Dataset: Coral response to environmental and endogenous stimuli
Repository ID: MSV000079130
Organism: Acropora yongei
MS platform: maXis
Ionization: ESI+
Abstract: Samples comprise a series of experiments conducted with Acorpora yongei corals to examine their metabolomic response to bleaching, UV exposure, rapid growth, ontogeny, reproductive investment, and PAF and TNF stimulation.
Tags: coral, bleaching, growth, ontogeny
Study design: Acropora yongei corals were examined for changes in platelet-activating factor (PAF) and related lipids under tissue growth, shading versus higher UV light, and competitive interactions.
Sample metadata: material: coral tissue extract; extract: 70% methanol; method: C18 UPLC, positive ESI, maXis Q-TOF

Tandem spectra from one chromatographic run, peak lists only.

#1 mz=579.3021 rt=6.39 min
# Major (25-100%)
353.266,354.266
# Minor (0-25%)
212.982,230.999,249.003,250.995,260.094,355.272,371.224,445.255

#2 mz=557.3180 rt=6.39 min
# Major (25-100%)
109.100,239.236,313.272,314.275
# Minor (0-25%)
137.130,151.151,190.997,221.221,240.238,257.245

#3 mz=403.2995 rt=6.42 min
# Major (25-100%)
105.070,121.100,131.086,133.099,145.100,149.098,171.113,173.131,215.176,227.184

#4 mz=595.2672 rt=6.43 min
# Major (25-100%)
104.107,184.075,193.082,375.018,390.090,396.265,413.140,421.049,431.192,593.194

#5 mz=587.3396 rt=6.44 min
# Major (25-100%)
58.906,181.103,182.104,242.289,261.120,278.147,370.451,531.342,558.108,584.372

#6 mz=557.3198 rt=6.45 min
# Major (25-100%)
191.005,221.220,239.234,313.272
# Minor (0-25%)
127.037,166.167,221.173,235.125,314.276,425.024

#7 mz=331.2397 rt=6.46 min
# Major (25-100%)
109.066,119.086,133.105,143.085,145.101,169.103,171.117,182.107,183.115,189.126

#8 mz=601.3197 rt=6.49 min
# Major (25-100%)
91.051,221.122,251.123,281.181,305.176,366.195,371.221,379.196,387.170,425.264

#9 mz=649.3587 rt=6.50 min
# Major (25-100%)
187.147,297.256,315.266,371.218,389.304,390.314
# Minor (0-25%)
159.073,220.208,231.207,276.171

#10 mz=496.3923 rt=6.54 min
# Major (25-100%)
104.106,124.999,184.073,240.096,494.358
# Minor (0-25%)
158.965,166.062,181.024,185.080,251.920

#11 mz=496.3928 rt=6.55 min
# Major (25-100%)
104.106,184.074
# Minor (0-25%)
98.983,123.080,124.998,126.002,185.079,240.102,280.134,494.359

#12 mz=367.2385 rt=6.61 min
# Major (25-100%)
109.099,119.082,123.082,129.068,131.092,133.099,134.103,142.159,173.138,299.198

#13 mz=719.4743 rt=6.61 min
# Major (25-100%)
371.220,372.220
# Minor (0-25%)
323.190,362.189,365.187,367.227,373.239,375.251,377.269,409.218

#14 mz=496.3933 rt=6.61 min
# Major (25-100%)
104.106,184.072
# Minor (0-25%)
136.117,185.079,201.162,219.079,275.240,313.273,366.190,383.187

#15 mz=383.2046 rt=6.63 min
# Major (25-100%)
97.965,119.084,145.102,163.151,191.036,204.047,295.099,365.176,366.179,383.200

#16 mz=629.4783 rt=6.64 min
# Major (25-100%)
109.101,131.085,149.096,185.132,199.111,201.163,207.136,305.235,327.236,611.436

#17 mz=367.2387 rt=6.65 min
# Major (25-100%)
91.056,107.086,117.071,131.082,175.108,199.152,200.136,213.131,241.160,242.153

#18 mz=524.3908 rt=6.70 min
# Major (25-100%)
184.073
# Minor (0-25%)
95.009,109.070,111.110,185.081,186.078,207.102,267.076,297.239,329.214

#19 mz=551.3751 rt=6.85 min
# Major (25-100%)
123.075,141.091,184.073,213.165,215.108,249.145,262.178,289.213,290.033,459.835

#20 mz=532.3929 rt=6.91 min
# Major (25-100%)
104.106,473.300,474.302
# Minor (0-25%)
146.985,240.998,269.139,402.796,429.266,436.281,475.310

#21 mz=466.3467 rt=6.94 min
# Major (25-100%)
294.316,295.319,312.326
# Minor (0-25%)
98.981,155.010,296.322,313.328,392.290,393.293,448.314

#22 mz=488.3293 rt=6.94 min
# Major (25-100%)
120.964,176.992,445.268,446.270
# Minor (0-25%)
162.021,195.001,205.082,241.063,262.949,267.148

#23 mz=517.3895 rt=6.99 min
# Major (25-100%)
140.062,219.017,253.975,271.223,338.875,352.950,368.865,383.137,413.298,515.249

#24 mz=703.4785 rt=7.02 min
# Major (25-100%)
327.191,399.247,400.250,401.230
# Minor (0-25%)
329.199,359.176,397.241,401.260,423.117,455.162

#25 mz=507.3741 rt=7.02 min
# Major (25-100%)
104.107,125.000,183.054,184.071
# Minor (0-25%)
103.089,124.013,139.107,239.081,275.163,282.330

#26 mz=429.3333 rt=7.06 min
# Major (25-100%)
129.963,149.061,151.077,164.124,248.170,259.059,269.123,311.302,336.188,369.169

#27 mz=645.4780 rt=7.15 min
# Major (25-100%)
98.061,104.103,107.969,132.104,213.087,249.157,252.141,297.118,423.875,487.268

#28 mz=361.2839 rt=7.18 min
# Major (25-100%)
315.163,316.165,333.167
# Minor (0-25%)
105.068,117.071,129.070,131.085,158.963,161.095,259.094

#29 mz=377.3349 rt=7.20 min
# Major (25-100%)
155.085,157.101,159.116
# Minor (0-25%)
109.101,142.078,158.106,197.126,205.102,209.138,211.145

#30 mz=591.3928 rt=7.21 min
# Major (25-100%)
315.163,316.165,333.175
# Minor (0-25%)
175.088,251.082,299.105,299.179,318.204,334.176,501.388

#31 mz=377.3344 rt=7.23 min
# Major (25-100%)
105.067,149.024,157.100,159.117
# Minor (0-25%)
133.980,135.078,135.113,158.112,183.112,251.100

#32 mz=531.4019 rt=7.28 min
# Major (25-100%)
104.110,151.069,176.994,191.134,279.128,361.907,453.502,473.304,513.360,529.382

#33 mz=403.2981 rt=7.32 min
# Major (25-100%)
131.085,133.103,145.100,147.117,159.116,161.131,173.132,181.100,183.117,213.162

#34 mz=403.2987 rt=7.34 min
# Major (25-100%)
105.067,121.099,131.085,133.101,143.085,147.113,161.129,169.100,173.133,213.164

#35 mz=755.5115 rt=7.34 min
# Major (25-100%)
353.208,354.211,425.269
# Minor (0-25%)
218.916,245.115,288.936,351.176,355.219,467.282,507.833

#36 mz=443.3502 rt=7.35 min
# Major (25-100%)
95.083,157.101,170.998,283.244,297.139,313.115,329.112,329.191,331.119,441.300

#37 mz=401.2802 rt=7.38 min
# Major (25-100%)
117.069,399.307
# Minor (0-25%)
128.059,143.085,145.103,147.115,223.918,261.144,293.241,304.120

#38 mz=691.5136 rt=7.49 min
# Major (25-100%)
357.239,358.240
# Minor (0-25%)
272.982,300.079,349.231,359.213,361.158,384.191,508.358,593.488

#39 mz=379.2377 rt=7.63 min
# Major (25-100%)
179.142
# Minor (0-25%)
111.078,111.114,119.090,135.076,167.076,180.148,276.899,309.208,377.288

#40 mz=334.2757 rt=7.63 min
# Major (25-100%)
186.126,188.131,195.131,297.205
# Minor (0-25%)
97.098,98.974,177.121,189.117,280.204,298.214

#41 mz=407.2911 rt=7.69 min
# Major (25-100%)
93.066,143.086,146.908,183.117,189.126,224.911,281.183,295.149,350.226,383.241

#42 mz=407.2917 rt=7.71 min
# Major (25-100%)
107.967,149.030,170.053,185.064,197.124,273.229,281.166,295.152,343.045,367.228

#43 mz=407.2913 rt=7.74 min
# Major (25-100%)
137.056,149.018,184.082,197.129,210.131,263.155,281.180,295.151,308.120,311.184

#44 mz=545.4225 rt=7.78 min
# Major (25-100%)
138.099,150.126,203.097,263.122,271.976,306.059,323.990,373.206,409.212,471.231

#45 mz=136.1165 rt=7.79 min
# Major (25-100%)
106.067,120.081,121.088,134.094,136.113
# Minor (0-25%)
105.054,108.082,117.066,118.060,122.090

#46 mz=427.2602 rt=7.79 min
# Major (25-100%)
167.103,189.014,301.138,315.119,316.121,367.191
# Minor (0-25%)
93.070,172.187,211.003,219.070

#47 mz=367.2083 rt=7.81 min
# Major (25-100%)
105.001,107.102,117.067,121.102,145.104,222.060,231.066,237.077,249.080,275.107

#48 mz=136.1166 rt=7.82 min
# Major (25-100%)
106.063,120.080,121.085
# Minor (0-25%)
93.060,105.066,117.055,119.079,122.090,133.082,134.095

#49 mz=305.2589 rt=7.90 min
# Major (25-100%)
91.053,105.067,117.069,119.085,121.099,131.085,133.101,135.116,147.114,171.113

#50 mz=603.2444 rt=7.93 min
# Major (25-100%)
121.101,472.225,483.216,498.202,499.213,500.225,526.210,527.206,528.211,544.206

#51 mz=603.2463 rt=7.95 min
# Major (25-100%)
267.119,273.144,306.172,320.256,499.216,500.226,527.207,528.206,529.206,585.234

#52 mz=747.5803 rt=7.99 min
# Major (25-100%)
385.272,386.271
# Minor (0-25%)
132.982,243.939,284.915,357.251,379.266,384.197,393.288,435.293

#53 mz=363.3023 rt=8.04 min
# Major (25-100%)
179.142
# Minor (0-25%)
109.100,119.089,123.079,123.117,137.093,151.110,173.094,180.144,193.155

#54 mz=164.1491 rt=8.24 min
# Major (25-100%)
134.094,135.104
# Minor (0-25%)
120.080,121.013,121.087,132.084,133.071,146.094,148.112,149.120

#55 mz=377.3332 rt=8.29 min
# Major (25-100%)
142.074,157.101,159.117
# Minor (0-25%)
129.067,135.115,137.131,158.104,158.966,179.148,197.128

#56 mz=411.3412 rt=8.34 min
# Major (25-100%)
121.065,123.115,135.080,147.081,161.096,173.094,191.105,227.145,228.143,353.281

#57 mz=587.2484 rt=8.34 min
# Major (25-100%)
151.111,455.231,483.220,512.210,527.201,543.243,545.247
# Minor (0-25%)
509.214,541.216,576.220

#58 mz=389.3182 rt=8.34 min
# Major (25-100%)
123.082,179.142
# Minor (0-25%)
99.075,125.097,135.081,143.083,148.116,149.094,223.076,305.078

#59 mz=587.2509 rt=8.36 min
# Major (25-100%)
179.115,226.954,239.132,357.160,369.182,483.210,511.213,527.207,529.217,543.235

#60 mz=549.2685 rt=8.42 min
# Major (25-100%)
149.021,153.074,194.989,355.267,477.266,493.219,503.239,505.258,506.253,521.259
